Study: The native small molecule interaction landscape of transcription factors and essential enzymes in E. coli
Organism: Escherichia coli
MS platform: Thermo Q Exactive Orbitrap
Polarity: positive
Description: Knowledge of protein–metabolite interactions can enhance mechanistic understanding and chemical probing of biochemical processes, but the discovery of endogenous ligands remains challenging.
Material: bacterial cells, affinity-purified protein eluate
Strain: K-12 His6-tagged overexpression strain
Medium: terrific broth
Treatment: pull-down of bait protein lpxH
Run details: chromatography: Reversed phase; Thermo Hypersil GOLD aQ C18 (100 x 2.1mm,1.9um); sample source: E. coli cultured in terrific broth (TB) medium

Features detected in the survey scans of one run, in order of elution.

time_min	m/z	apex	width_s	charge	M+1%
0.18	152.070	2.5e4	9	-	-
0.20	169.000	2.5e4	10	-	-
0.22	202.083	4.0e4	19	-	-
0.24	202.068	4.2e4	46	-	-
0.24	235.331	3.3e4	9	-	-
0.28	262.036	4.1e4	26	-	-
0.33	238.245	3.2e4	22	-	-
0.33	378.101	2.9e4	28	-	-
0.35	233.022	4.1e4	24	-	-
0.35	332.146	3.8e4	21	-	-
0.37	248.128	4.0e4	27	-	-
0.41	260.092	3.3e4	12	-	-
0.41	367.148	3.0e4	9	-	-
0.41	200.077	2.8e4	9	-	-
0.43	485.768	2.5e4	13	-	-
0.43	364.148	2.2e4	8	-	-
0.46	403.980	3.8e4	12	-	-
0.48	152.070	3.1e4	12	-	-
0.48	283.056	3.0e4	5	-	-
0.50	201.232	4.0e4	13	-	-
0.54	204.251	6.0e4	21	-	-
0.56	704.799	3.0e4	32	-	-
0.61	105.131	3.0e4	9	-	-
0.63	204.246	4.5e4	33	-	-
0.65	111.092	3.9e4	37	-	-
0.67	319.167	5.0e4	24	-	-
0.69	340.004	2.9e4	9	-	-
0.71	196.070	3.4e4	18	-	-
0.71	260.092	2.9e4	12	-	-
0.73	164.929	3.6e4	9	-	-
0.76	443.973	3.8e4	8	-	-
0.84	403.176	5.1e4	6	-	-
0.84	415.131	4.0e4	8	-	-
0.84	521.096	3.0e4	6	-	-
1.26	184.919	6.7e4	23	-	-
1.28	415.035	6.1e4	19	-	-
1.32	436.808	5.6e4	6	-	-
1.34	184.057	5.4e4	7	-	-
1.36	164.920	6.2e4	20	-	-
1.38	165.136	5.3e4	12	-	-
1.42	248.083	6.2e4	21	-	-
1.42	204.251	5.2e4	8	-	-
1.48	258.216	6.4e4	15	-	-
1.48	322.036	5.1e4	17	-	-
1.50	238.245	7.1e4	36	-	-
1.50	531.147	6.2e4	17	-	-
1.50	117.986	4.2e4	23	-	-
1.52	160.133	7.3e4	69	-	-
1.52	302.004	6.4e4	15	-	-
1.52	108.081	5.6e4	16	-	-
1.54	112.073	6.9e4	11	-	-
1.54	553.130	6.9e4	7	-	-
1.54	575.111	5.1e4	12	-	-
1.58	204.251	4.2e4	6	-	-
1.60	111.066	3.9e4	11	-	-
1.62	778.827	5.3e4	8	-	-
1.64	353.207	6.7e4	14	-	-
1.64	118.225	4.0e4	13	-	-
1.69	342.885	6.0e4	11	-	-
1.71	906.773	5.7e4	20	-	-
1.73	164.920	3.9e4	9	-	-
1.73	146.153	3.5e4	8	-	-
1.75	118.091	3.5e4	10	-	-
1.75	968.773	2.9e4	10	-	-
1.77	1136.738	4.1e4	20	-	-
1.79	990.754	3.5e4	9	-	-
1.81	1391.372	4.1e4	14	-	-
1.84	235.331	6.6e4	6	-	-
1.86	222.961	4.0e4	21	-	-
1.88	180.901	4.7e4	49	-	-
1.90	224.257	3.2e4	15	-	-
1.92	282.021	4.4e4	23	-	-
1.92	139.987	4.1e4	14	-	-
1.92	121.130	3.6e4	24	-	-
1.92	932.701	3.4e4	12	-	-
1.94	327.855	5.1e4	23	-	-
1.94	261.883	4.9e4	56	-	-
1.98	742.754	3.9e4	15	-	-
2.01	222.889	5.3e4	14	-	-
2.01	260.063	3.8e4	10	-	-
2.01	568.782	3.2e4	13	-	-
2.03	221.892	7.3e4	59	-	-
2.05	132.138	5.8e4	17	-	-
2.05	462.819	3.7e4	17	-	-
2.11	322.170	4.1e4	8	-	-
2.14	203.241	7.0e4	19	-	-
2.16	218.045	4.0e4	9	-	-
2.16	575.112	2.7e4	10	-	-
2.18	669.923	5.2e4	24	-	-
2.18	482.821	3.3e4	9	-	-
2.18	502.811	2.9e4	14	-	-
2.22	396.847	5.6e4	36	-	-
2.22	224.257	2.7e4	9	-	-
2.24	146.925	6.0e4	26	-	-
2.24	334.873	4.2e4	17	-	-
2.24	302.228	3.5e4	8	-	-
2.26	242.028	6.0e4	74	-	-
2.26	498.793	3.1e4	13	-	-
2.26	156.917	2.7e4	15	-	-
2.29	235.331	6.0e4	18	-	-
2.31	356.855	6.8e4	28	-	-
2.31	260.886	5.4e4	56	-	-
2.31	293.243	4.5e4	23	-	-
2.33	218.045	5.1e4	29	-	-
2.33	201.069	4.1e4	21	-	-
2.33	240.221	3.8e4	12	-	-
2.33	443.973	3.4e4	8	-	-
2.35	116.107	3.4e4	9	-	-
2.37	134.117	4.0e4	15	-	-
2.37	134.972	3.1e4	13	-	-
2.39	326.858	6.8e4	75	-	-
2.41	156.954	3.3e4	15	-	-
2.44	198.039	4.2e4	18	-	-
2.46	319.188	4.2e4	36	-	-
2.50	281.080	3.9e4	6	-	-
2.52	263.069	3.9e4	14	-	-
2.52	260.063	3.6e4	10	-	-
2.54	203.242	7.1e4	22	-	-
2.54	303.103	5.4e4	49	-	-
2.59	176.057	4.8e4	40	-	-
2.59	139.987	3.0e4	17	-	-
2.61	575.111	4.4e4	23	-	-
2.61	195.066	3.9e4	33	-	-
2.65	222.889	3.3e4	10	-	-
2.67	192.052	6.8e4	33	-	-
2.73	266.895	5.3e4	19	-	-
2.73	541.978	5.1e4	9	-	-
2.73	281.080	4.0e4	10	-	-
2.73	202.975	3.6e4	9	-	-
2.73	116.107	3.0e4	22	-	-
2.78	233.043	4.7e4	50	-	-
2.80	202.216	5.1e4	78	-	-
2.80	217.084	4.7e4	13	-	-
2.82	201.069	5.7e4	21	-	-
2.84	443.973	4.5e4	18	-	-
2.84	224.257	3.0e4	38	-	-
2.86	309.168	3.5e4	12	-	-
2.88	293.243	6.1e4	32	-	-
2.88	295.168	5.7e4	22	-	-
2.93	317.218	4.8e4	19	-	-
2.93	375.139	4.0e4	9	-	-
2.93	194.048	3.5e4	17	-	-
2.93	118.093	3.1e4	15	-	-
2.95	238.247	3.8e4	14	-	-
2.97	877.818	6.3e4	21	-	-
2.97	219.085	4.1e4	24	-	-
2.99	338.009	5.5e4	82	-	-
2.99	322.171	5.4e4	59	-	-
3.01	273.035	3.1e4	10	-	-
3.03	234.076	3.6e4	12	-	-
3.06	531.148	5.4e4	23	-	-
3.06	329.246	4.1e4	29	-	-
3.06	176.057	3.0e4	13	-	-
3.06	129.957	2.8e4	13	-	-
3.08	180.101	5.5e4	44	-	-
3.08	509.140	4.6e4	8	-	-
3.08	117.986	4.5e4	37	-	-
3.14	709.185	6.4e4	173	-	-
3.14	302.034	5.8e4	18	-	-
3.16	196.070	5.5e4	13	-	-
3.18	184.888	3.8e4	20	-	-
3.25	240.221	3.8e4	8	-	-
3.27	159.149	4.1e4	29	-	-
3.27	142.948	3.6e4	10	-	-
3.29	303.103	6.9e4	6	-	-
3.29	216.050	6.0e4	12	-	-
3.29	415.131	5.3e4	20	-	-
3.31	241.230	5.9e4	17	-	-
3.33	309.168	6.6e4	49	-	-
3.33	139.987	4.7e4	29	-	-
3.35	137.115	6.4e4	68	-	-
3.35	380.873	4.9e4	8	-	-
3.42	292.180	6.1e4	24	-	-
3.42	575.111	5.8e4	36	-	-
3.44	260.063	4.0e4	20	-	-
3.48	404.179	4.1e4	23	-	-
3.50	402.295	4.7e4	10	-	-
3.50	233.043	4.5e4	8	-	-
3.50	240.221	4.1e4	15	-	-
3.52	877.817	4.2e4	8	-	-
3.55	235.138	5.5e4	13	-	-
3.59	220.246	5.6e4	44	-	-
3.61	132.138	6.1e4	92	-	-
3.61	202.216	4.4e4	59	-	-
3.61	118.020	3.4e4	10	-	-
3.63	329.245	4.6e4	23	-	-
3.65	194.117	3.9e4	9	-	-
3.67	292.180	6.1e4	18	-	-
3.67	521.095	4.0e4	17	-	-
3.70	252.119	3.8e4	9	-	-
3.70	139.988	3.6e4	12	-	-
3.76	350.157	5.8e4	10	-	-
3.80	241.230	4.7e4	19	-	-
3.80	261.073	4.3e4	13	-	-
3.82	531.148	7.0e4	113	-	-
3.84	118.259	4.5e4	32	-	-
3.84	118.020	3.0e4	10	-	-
3.93	181.130	4.0e4	12	-	-
3.95	1391.374	6.1e4	73	-	-
3.95	137.115	5.2e4	40	-	-
